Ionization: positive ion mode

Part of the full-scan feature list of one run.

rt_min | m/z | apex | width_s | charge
4.13 | 569.347 | 7.4e4 | 3 | -
4.13 | 674.815 | 7.3e4 | 3 | 1
4.13 | 860.527 | 7.1e4 | 2 | -
4.13 | 571.360 | 6.5e4 | 2 | -
4.13 | 579.696 | 2.8e5 | 2 | -
4.13 | 580.524 | 1.8e5 | 3 | -
4.13 | 579.528 | 1.6e5 | 2 | 3
4.13 | 573.191 | 1.6e5 | 2 | -
4.13 | 691.038 | 1.6e5 | 2 | -
4.13 | 692.228 | 1.5e5 | 2 | -
4.13 | 579.044 | 1.4e5 | 2 | -
4.13 | 691.239 | 1.4e5 | 2 | -
4.13 | 578.868 | 1.2e5 | 2 | 3
4.13 | 580.355 | 1.1e5 | 2 | 3
4.13 | 691.828 | 1.1e5 | 2 | -
4.13 | 684.217 | 1.1e5 | 2 | -
4.13 | 692.426 | 1.0e5 | 2 | 1
4.13 | 691.440 | 9.2e4 | 2 | -
4.13 | 578.699 | 9.0e4 | 2 | 2
4.13 | 581.185 | 9.0e4 | 2 | 1
4.13 | 577.686 | 8.2e4 | 2 | -
4.13 | 859.285 | 8.2e4 | 2 | 2
4.13 | 581.337 | 7.4e4 | 2 | 2
4.13 | 690.834 | 7.1e4 | 2 | -
4.13 | 692.820 | 7.1e4 | 2 | -
4.14 | 587.862 | 1.6e5 | 2 | 3
4.14 | 700.833 | 1.6e5 | 2 | 1
4.14 | 586.207 | 1.5e5 | 2 | 2
4.14 | 587.694 | 1.5e5 | 2 | 3
4.14 | 701.035 | 1.4e5 | 2 | -
4.14 | 699.842 | 1.4e5 | 2 | -
4.14 | 700.043 | 1.3e5 | 2 | -
4.14 | 700.633 | 1.2e5 | 2 | -
4.14 | 587.367 | 1.1e5 | 2 | -
4.14 | 586.548 | 9.6e4 | 2 | -
4.14 | 701.235 | 9.1e4 | 2 | -
4.14 | 586.047 | 8.9e4 | 2 | 3
4.14 | 702.027 | 8.9e4 | 3 | -
4.14 | 870.291 | 8.2e4 | 2 | -
4.14 | 584.358 | 7.9e4 | 2 | -
4.14 | 580.859 | 7.1e4 | 2 | -
4.14 | 590.867 | 7.1e4 | 2 | 3
4.14 | 699.641 | 6.9e4 | 2 | -
4.14 | 709.638 | 1.8e5 | 2 | -
4.14 | 595.200 | 1.8e5 | 3 | 2
4.14 | 593.713 | 1.5e5 | 2 | -
4.14 | 709.839 | 1.5e5 | 2 | -
4.14 | 708.646 | 1.3e5 | 3 | -
4.14 | 709.441 | 1.3e5 | 3 | -
4.14 | 708.850 | 1.2e5 | 2 | -
4.14 | 584.196 | 1.2e5 | 2 | -
4.14 | 710.630 | 1.1e5 | 2 | -
4.14 | 588.688 | 9.4e4 | 2 | -
4.14 | 591.361 | 9.3e4 | 3 | 3
4.14 | 590.704 | 9.1e4 | 2 | -
4.14 | 710.833 | 8.8e4 | 2 | -
4.14 | 693.222 | 7.9e4 | 2 | -
4.14 | 598.206 | 7.5e4 | 2 | 2
4.14 | 700.238 | 7.5e4 | 2 | -
4.14 | 576.861 | 7.4e4 | 3 | 3
4.14 | 710.035 | 7.4e4 | 2 | -
4.14 | 708.448 | 7.2e4 | 2 | -
4.14 | 596.027 | 6.9e4 | 2 | -
4.14 | 701.627 | 6.8e4 | 2 | -
4.14 | 881.297 | 6.6e4 | 2 | 2
4.15 | 601.710 | 2.6e5 | 2 | -
4.15 | 594.370 | 2.5e5 | 2 | 3
4.15 | 594.206 | 1.8e5 | 2 | 3
4.15 | 602.706 | 1.8e5 | 2 | -
4.15 | 718.442 | 1.7e5 | 2 | 1
4.15 | 593.551 | 1.5e5 | 2 | 2
4.15 | 601.058 | 1.4e5 | 2 | -
4.15 | 586.864 | 1.2e5 | 3 | 3
4.15 | 602.042 | 1.2e5 | 1 | 3
4.15 | 718.645 | 1.2e5 | 2 | -
4.15 | 595.032 | 1.2e5 | 2 | 3
4.15 | 718.242 | 9.5e4 | 2 | 1
4.15 | 591.529 | 9.4e4 | 2 | -
4.15 | 709.047 | 8.3e4 | 2 | -
4.15 | 598.867 | 8.0e4 | 2 | 3
4.15 | 599.035 | 8.0e4 | 2 | -
4.15 | 596.197 | 7.6e4 | 2 | -
4.15 | 719.636 | 7.2e4 | 2 | -
4.15 | 718.845 | 7.1e4 | 2 | -
4.15 | 595.847 | 7.1e4 | 2 | 2
4.15 | 593.374 | 7.0e4 | 2 | 2
4.15 | 892.556 | 6.6e4 | 2 | -
4.15 | 601.541 | 1.5e5 | 2 | 3
4.15 | 609.869 | 1.4e5 | 2 | -
4.15 | 717.453 | 1.2e5 | 3 | -
4.15 | 727.251 | 1.2e5 | 3 | -
4.15 | 609.384 | 1.1e5 | 3 | -
4.15 | 606.207 | 1.1e5 | 2 | -
4.15 | 726.259 | 1.1e5 | 2 | -
4.15 | 727.451 | 1.1e5 | 2 | 1
4.15 | 726.455 | 1.0e5 | 2 | -
4.15 | 717.650 | 1.0e5 | 3 | -
4.15 | 600.713 | 9.3e4 | 2 | 2
4.15 | 612.713 | 8.6e4 | 2 | -
4.15 | 605.712 | 8.2e4 | 2 | -
4.15 | 610.860 | 7.5e4 | 2 | -
4.15 | 726.657 | 7.2e4 | 2 | -
4.15 | 612.875 | 6.7e4 | 2 | 3
4.15 | 609.561 | 6.7e4 | 2 | -
4.16 | 609.046 | 2.2e5 | 2 | -
4.16 | 616.549 | 1.9e5 | 2 | 2
4.16 | 615.724 | 1.5e5 | 2 | 2
4.16 | 608.222 | 1.5e5 | 2 | 3
4.16 | 608.879 | 1.5e5 | 2 | 3
4.16 | 609.709 | 1.3e5 | 2 | 3
4.16 | 610.212 | 1.0e5 | 3 | -
4.16 | 735.059 | 9.6e4 | 2 | -
4.16 | 608.716 | 9.5e4 | 2 | -
4.16 | 735.261 | 9.0e4 | 2 | -
4.16 | 610.698 | 8.3e4 | 1 | -
4.16 | 608.062 | 8.1e4 | 2 | 3
4.16 | 728.240 | 7.8e4 | 2 | -
4.16 | 736.446 | 7.3e4 | 3 | 1
4.16 | 615.389 | 7.1e4 | 2 | 2
4.16 | 605.562 | 6.9e4 | 2 | -
4.16 | 735.850 | 6.8e4 | 2 | 1
4.16 | 903.310 | 6.7e4 | 2 | -
4.16 | 616.384 | 2.1e5 | 2 | 3
4.16 | 617.218 | 1.6e5 | 3 | -
4.16 | 617.381 | 1.3e5 | 2 | -
4.16 | 615.564 | 1.2e5 | 2 | 2
4.16 | 622.894 | 1.1e5 | 2 | -
4.16 | 736.054 | 1.1e5 | 2 | 1
4.16 | 744.861 | 1.0e5 | 2 | 1
4.16 | 620.220 | 9.6e4 | 2 | -
4.16 | 727.046 | 8.0e4 | 2 | -
4.16 | 745.061 | 7.9e4 | 2 | -
4.16 | 613.707 | 7.8e4 | 2 | 2
4.16 | 743.865 | 7.7e4 | 2 | -
4.16 | 744.068 | 7.6e4 | 2 | -
4.17 | 623.722 | 2.2e5 | 2 | -
4.17 | 623.069 | 1.5e5 | 2 | -
4.17 | 631.060 | 1.4e5 | 2 | 3
4.17 | 630.233 | 1.3e5 | 2 | 2
4.17 | 623.551 | 1.2e5 | 2 | 3
4.17 | 624.058 | 1.1e5 | 2 | -
4.17 | 630.895 | 9.8e4 | 2 | 3
4.17 | 624.379 | 8.5e4 | 3 | 2
4.17 | 630.577 | 8.5e4 | 2 | -
4.17 | 753.660 | 8.4e4 | 2 | -
4.17 | 752.874 | 7.9e4 | 2 | -
4.17 | 753.866 | 7.7e4 | 2 | -
4.17 | 736.250 | 7.7e4 | 3 | -
4.17 | 638.395 | 1.4e5 | 2 | 3
4.17 | 639.228 | 1.1e5 | 2 | 1
4.17 | 637.740 | 1.1e5 | 2 | -
4.17 | 637.579 | 1.0e5 | 2 | 2
4.17 | 632.058 | 8.9e4 | 2 | -
4.17 | 639.396 | 8.8e4 | 2 | -
4.17 | 632.224 | 8.4e4 | 2 | -
4.17 | 628.219 | 7.5e4 | 2 | 1
4.17 | 752.673 | 6.7e4 | 2 | -
4.18 | 645.736 | 1.3e5 | 2 | 3
4.18 | 638.562 | 1.2e5 | 2 | -
4.18 | 638.232 | 1.0e5 | 2 | 3
4.18 | 645.084 | 9.3e4 | 2 | -
4.18 | 762.471 | 7.1e4 | 3 | -
4.18 | 549.776 | 7.0e4 | 2 | -
4.18 | 771.278 | 6.6e4 | 2 | -
4.18 | 652.246 | 7.9e4 | 2 | 2
4.18 | 644.909 | 7.1e4 | 2 | 3
4.18 | 652.413 | 6.9e4 | 2 | 3
4.18 | 556.774 | 6.9e4 | 2 | -
4.18 | 569.357 | 6.8e4 | 2 | -
4.19 | 653.070 | 1.1e5 | 2 | 3
4.19 | 653.241 | 1.0e5 | 2 | 2
4.19 | 660.411 | 8.9e4 | 2 | 3
4.19 | 660.243 | 8.0e4 | 2 | 3
4.19 | 659.749 | 7.5e4 | 2 | -
4.19 | 661.242 | 7.5e4 | 2 | -
4.19 | 659.592 | 7.4e4 | 2 | 2
4.19 | 654.064 | 7.3e4 | 2 | -
4.19 | 653.902 | 7.0e4 | 2 | 3
4.19 | 568.789 | 6.7e4 | 3 | -
4.19 | 569.493 | 6.7e4 | 2 | -
4.19 | 667.751 | 8.8e4 | 3 | 2
4.19 | 568.642 | 7.9e4 | 2 | -
4.19 | 574.939 | 7.8e4 | 2 | -
4.19 | 575.643 | 7.7e4 | 2 | -
4.19 | 575.790 | 6.9e4 | 2 | -
4.20 | 575.074 | 6.7e4 | 2 | -
4.27 | 246.241 | 1.5e5 | 2 | 1
4.28 | 435.167 | 1.8e5 | 3 | 1
4.28 | 187.127 | 1.4e5 | 3 | 1
4.36 | 716.456 | 8.9e4 | 2 | 1
4.40 | 261.110 | 1.4e5 | 3 | 1
4.51 | 214.917 | 1.1e6 | 1 | -
4.51 | 84.959 | 1.0e6 | 1 | -
4.51 | 186.922 | 2.2e5 | 2 | -
4.51 | 344.876 | 2.0e5 | 1 | -
4.51 | 232.927 | 1.0e5 | 1 | -
4.66 | 158.154 | 1.1e5 | 3 | 1
4.89 | 274.276 | 4.7e5 | 2 | 1
4.95 | 290.267 | 9.5e4 | 2 | 1
4.97 | 616.177 | 1.1e5 | 3 | 1
5.01 | 214.917 | 1.1e6 | 1 | -
5.01 | 84.958 | 9.3e5 | 1 | -
5.01 | 344.876 | 1.9e5 | 2 | -
5.01 | 232.927 | 9.8e4 | 2 | -
5.02 | 125.986 | 2.1e5 | 122 | 1
5.11 | 242.285 | 2.2e5 | 2 | 1
5.45 | 459.245 | 7.3e5 | 3 | 1
5.45 | 475.221 | 1.7e5 | 3 | 1
5.47 | 413.337 | 7.2e4 | 2 | -
5.51 | 214.917 | 9.9e5 | 1 | -
5.51 | 84.959 | 9.1e5 | 1 | -
5.51 | 344.876 | 1.7e5 | 2 | -
5.51 | 232.928 | 9.2e4 | 2 | -
5.61 | 354.285 | 8.7e4 | 3 | 1
5.61 | 359.239 | 7.9e4 | 3 | 1
5.62 | 337.105 | 2.4e5 | 3 | 1
5.62 | 468.310 | 2.3e5 | 3 | 1
5.71 | 282.281 | 5.4e5 | 3 | 1
5.74 | 289.139 | 6.9e4 | 3 | 1
5.77 | 452.278 | 9.0e4 | 3 | 1
5.80 | 494.325 | 5.2e5 | 3 | 1
5.80 | 266.641 | 1.0e5 | 4 | 2
5.80 | 372.310 | 7.6e4 | 3 | 1
5.84 | 299.218 | 1.2e5 | 3 | 1
5.91 | 520.341 | 1.4e5 | 3 | 1
5.96 | 482.326 | 1.5e5 | 3 | 1
5.98 | 568.341 | 8.3e4 | 3 | 1
5.99 | 478.294 | 2.9e5 | 3 | 1
5.99 | 502.293 | 9.0e4 | 3 | 1
6.01 | 214.917 | 1.0e6 | 1 | -
6.01 | 84.958 | 9.1e5 | 1 | -
6.01 | 344.876 | 1.7e5 | 2 | -
6.01 | 232.927 | 9.6e4 | 2 | -
6.01 | 195.973 | 7.4e4 | 3 | -
6.02 | 542.323 | 3.7e5 | 2 | 1
6.02 | 544.338 | 2.9e5 | 3 | 1
6.02 | 520.341 | 2.3e6 | 3 | 1
6.02 | 279.650 | 3.9e5 | 3 | 2
6.02 | 104.108 | 1.4e5 | 5 | 1
6.02 | 520.570 | 9.8e4 | 3 | 1
6.10 | 424.342 | 9.7e4 | 3 | 1
6.17 | 496.343 | 1.1e6 | 3 | 1
6.17 | 518.322 | 1.9e5 | 3 | 1
6.17 | 267.648 | 1.6e5 | 3 | 2
6.17 | 104.108 | 9.1e4 | 5 | -
6.22 | 478.321 | 6.5e4 | 3 | 1
6.25 | 269.210 | 9.4e4 | 2 | 1
6.26 | 546.354 | 9.2e4 | 3 | 1
6.26 | 313.236 | 2.8e5 | 3 | 1
6.26 | 752.514 | 8.2e4 | 3 | 1
6.27 | 246.626 | 1.5e5 | 3 | -
6.27 | 492.241 | 9.6e4 | 3 | 1
6.27 | 449.198 | 8.0e4 | 3 | 1
6.28 | 454.294 | 1.8e6 | 3 | 1
6.28 | 708.487 | 1.7e5 | 3 | 1
6.28 | 436.282 | 1.7e5 | 3 | 1
6.28 | 476.274 | 1.7e5 | 3 | 1
6.28 | 454.509 | 8.6e4 | 3 | 1
6.29 | 664.462 | 2.2e5 | 4 | 1
6.29 | 494.290 | 2.1e5 | 3 | 2
6.31 | 496.347 | 8.2e6 | 4 | -
6.31 | 497.346 | 4.4e6 | 4 | 1
6.31 | 267.648 | 1.9e6 | 4 | 2
6.31 | 496.567 | 1.3e6 | 3 | 1
6.31 | 991.667 | 5.7e5 | 2 | 1
6.31 | 496.741 | 4.3e5 | 3 | 1
6.31 | 496.854 | 3.6e5 | 3 | -
6.31 | 497.858 | 2.3e5 | 3 | -
6.31 | 459.249 | 1.0e5 | 5 | 1
6.31 | 518.322 | 2.7e6 | 5 | 1
6.31 | 515.317 | 1.2e6 | 3 | 2
6.31 | 580.292 | 2.7e5 | 4 | -
6.31 | 762.981 | 2.4e5 | 3 | 2
6.31 | 599.439 | 2.3e5 | 2 | 1
6.31 | 478.330 | 2.2e5 | 3 | 1
6.31 | 497.962 | 1.3e5 | 3 | -
6.31 | 507.322 | 1.2e5 | 3 | 2
6.31 | 518.555 | 9.5e4 | 5 | -
6.31 | 276.650 | 9.0e4 | 5 | -
6.31 | 268.656 | 8.9e4 | 4 | 2
6.32 | 620.435 | 3.0e5 | 4 | 1
6.32 | 534.295 | 1.7e5 | 4 | 1
6.32 | 625.390 | 7.8e4 | 4 | 1
6.33 | 581.364 | 8.8e4 | 3 | 1
6.34 | 576.411 | 4.1e5 | 4 | 1
6.34 | 522.355 | 4.0e5 | 3 | 1
6.35 | 400.341 | 8.9e5 | 3 | 1
6.35 | 537.337 | 1.2e5 | 4 | 1
6.35 | 532.383 | 4.2e5 | 3 | 1
6.36 | 104.108 | 1.4e5 | 12 | 1
6.36 | 488.357 | 2.6e5 | 4 | 1
6.36 | 493.313 | 1.9e5 | 3 | 1
6.37 | 449.288 | 1.9e5 | 4 | 1
6.37 | 444.332 | 1.2e5 | 4 | 1
6.38 | 405.261 | 1.9e5 | 4 | 1
6.38 | 361.235 | 1.1e5 | 4 | 1
6.39 | 125.987 | 1.1e5 | 6 | -
6.43 | 259.631 | 2.0e5 | 3 | 2
6.43 | 518.257 | 1.4e5 | 3 | 1
6.44 | 502.291 | 2.8e5 | 3 | 1
6.44 | 475.215 | 1.8e5 | 3 | -
6.44 | 480.531 | 1.5e5 | 3 | 1
6.44 | 480.310 | 3.2e6 | 4 | 1
6.44 | 462.298 | 2.1e5 | 3 | 1
6.44 | 339.290 | 1.7e5 | 3 | 1
6.45 | 426.359 | 7.3e5 | 3 | 1
6.45 | 520.305 | 1.1e5 | 3 | 2
6.46 | 478.279 | 7.5e4 | 3 | 2
6.46 | 544.337 | 1.9e6 | 5 | 1
6.47 | 522.359 | 5.9e6 | 4 | 1
6.47 | 280.657 | 6.3e5 | 4 | 2
6.47 | 522.589 | 4.6e5 | 3 | 1
6.47 | 522.771 | 1.7e5 | 3 | 1
6.47 | 522.883 | 1.3e5 | 3 | 1
6.47 | 541.329 | 9.4e4 | 3 | 2
6.47 | 266.284 | 6.8e4 | 4 | -
6.47 | 606.307 | 6.8e4 | 5 | 1
6.47 | 438.301 | 4.6e6 | 4 | 1
6.47 | 460.281 | 3.1e5 | 4 | 1
6.47 | 499.300 | 2.1e5 | 3 | 2
6.47 | 560.312 | 8.6e4 | 5 | 1
6.48 | 482.361 | 4.4e5 | 3 | 1
6.48 | 438.511 | 3.0e5 | 3 | 1
6.48 | 433.201 | 1.4e5 | 4 | 1
6.48 | 476.245 | 1.1e5 | 4 | 1
6.48 | 438.678 | 1.1e5 | 3 | 1
6.48 | 504.344 | 1.0e5 | 4 | 1
6.48 | 457.273 | 7.4e4 | 3 | 2
6.48 | 438.783 | 7.3e4 | 3 | -
6.48 | 238.627 | 2.3e5 | 4 | 2
6.51 | 214.917 | 9.2e5 | 1 | -
6.51 | 84.958 | 8.6e5 | 1 | -
6.55 | 383.206 | 2.2e5 | 3 | 1
6.61 | 358.367 | 1.7e5 | 3 | 1
6.62 | 464.315 | 1.8e6 | 4 | 1
6.62 | 251.636 | 8.3e4 | 4 | 2
6.62 | 459.219 | 8.2e4 | 4 | 1
6.62 | 464.531 | 7.9e4 | 4 | 1
6.62 | 486.297 | 1.0e5 | 4 | 1
6.63 | 508.377 | 1.4e5 | 3 | 1
6.64 | 548.370 | 2.2e5 | 3 | 1
6.65 | 468.310 | 1.1e5 | 3 | 1
6.67 | 510.354 | 3.2e5 | 3 | 1
6.70 | 327.252 | 4.1e5 | 3 | 1
6.70 | 283.227 | 1.5e5 | 3 | -
6.73 | 452.313 | 1.4e5 | 4 | 1
6.77 | 125.987 | 1.0e5 | 30 | -
6.84 | 428.373 | 5.2e5 | 3 | 1
6.85 | 452.313 | 2.7e5 | 3 | 1
6.88 | 482.326 | 1.6e5 | 3 | 1
6.88 | 341.304 | 1.1e5 | 3 | 1
6.88 | 454.390 | 1.0e5 | 3 | 1
6.90 | 524.372 | 2.6e5 | 3 | 1
7.00 | 425.215 | 1.7e5 | 3 | 1
7.00 | 725.554 | 7.3e4 | 2 | 1
7.01 | 214.917 | 9.6e5 | 2 | -
7.01 | 84.958 | 8.1e5 | 1 | -
7.02 | 520.273 | 1.3e5 | 4 | 1
7.02 | 504.307 | 7.9e5 | 4 | 1
7.02 | 464.315 | 5.1e5 | 4 | 1
7.02 | 341.306 | 3.6e5 | 4 | 1
7.02 | 482.546 | 2.8e5 | 4 | 1
7.02 | 260.641 | 2.4e5 | 4 | -
7.02 | 501.298 | 1.3e5 | 3 | 2
7.02 | 482.722 | 1.0e5 | 4 | 1
7.02 | 477.228 | 9.1e4 | 4 | 1
7.02 | 482.834 | 7.5e4 | 4 | -
7.03 | 482.326 | 4.1e6 | 4 | 1
7.04 | 522.322 | 1.9e5 | 3 | 2
7.05 | 524.376 | 5.3e6 | 5 | 1
7.05 | 546.353 | 2.8e6 | 4 | 1
7.05 | 524.606 | 5.3e5 | 3 | 1
7.05 | 524.785 | 2.1e5 | 3 | 1
7.05 | 524.901 | 1.4e5 | 4 | -
7.05 | 525.901 | 9.7e4 | 3 | -
7.05 | 506.359 | 7.2e4 | 3 | 1
7.06 | 281.666 | 4.3e5 | 4 | 2
7.06 | 562.328 | 1.4e5 | 4 | 1
7.06 | 543.345 | 1.1e5 | 3 | 2
7.06 | 546.589 | 1.1e5 | 4 | 1
7.06 | 608.324 | 7.4e4 | 4 | 1
7.06 | 487.280 | 1.0e5 | 4 | 1
7.08 | 104.108 | 1.3e5 | 8 | 1
7.13 | 508.341 | 2.0e5 | 3 | 1
7.14 | 572.368 | 7.9e4 | 6 | 1
7.15 | 550.388 | 5.1e5 | 3 | 1
7.20 | 303.231 | 2.0e5 | 3 | 1
7.21 | 782.563 | 7.7e4 | 6 | 1
7.22 | 252.643 | 1.3e5 | 4 | 2
7.22 | 725.554 | 1.3e5 | 5 | 1
7.22 | 466.332 | 4.0e6 | 5 | 1
7.22 | 488.312 | 7.0e5 | 3 | 1
7.22 | 466.549 | 3.4e5 | 4 | 1
7.22 | 466.721 | 1.3e5 | 3 | -
7.22 | 466.827 | 9.3e4 | 3 | -
7.22 | 735.416 | 8.6e4 | 3 | 1
7.22 | 504.279 | 8.3e4 | 4 | 1
7.22 | 294.317 | 8.3e4 | 3 | 1
7.22 | 485.305 | 6.7e4 | 3 | 2
7.23 | 456.404 | 2.2e5 | 3 | 1
